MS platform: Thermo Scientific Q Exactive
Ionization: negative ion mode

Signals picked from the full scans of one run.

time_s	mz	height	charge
70	146.966	1.6e6	1
70	103.015	5.4e5	-
71	130.087	6.1e5	-
72	129.056	5.2e5	1
75	180.088	1.1e7	-
75	143.108	6.4e5	-
76	101.024	5.2e5	-
77	115.040	1.2e6	1
78	134.047	6.0e6	1
78	75.008	1.2e6	-
78	181.091	7.1e5	-
90	194.906	9.9e5	-
90	144.045	6.2e5	-
90	92.975	5.1e5	-
97	135.971	9.6e5	-
100	172.958	8.2e5	-
114	98.949	1.5e6	-
116	473.282	3.8e6	1
117	265.148	6.2e5	-
118	325.184	2.2e6	1
118	339.200	1.2e6	1
119	311.169	2.6e6	1
119	297.153	1.1e6	1
122	106.041	1.0e6	-
123	321.174	7.7e5	1
127	126.905	1.5e6	-
131	248.080	1.9e6	2
137	311.295	1.1e6	1
138	344.244	8.9e5	1
138	73.029	1.1e6	-
139	343.285	2.8e6	1
139	101.061	9.1e5	-
139	283.264	1.7e8	1
139	161.108	9.5e5	-
139	281.248	8.2e6	1
139	269.139	1.2e6	-
140	112.986	1.1e6	-
140	179.038	8.9e5	-
140	110.976	1.3e6	-
140	235.953	5.2e5	-
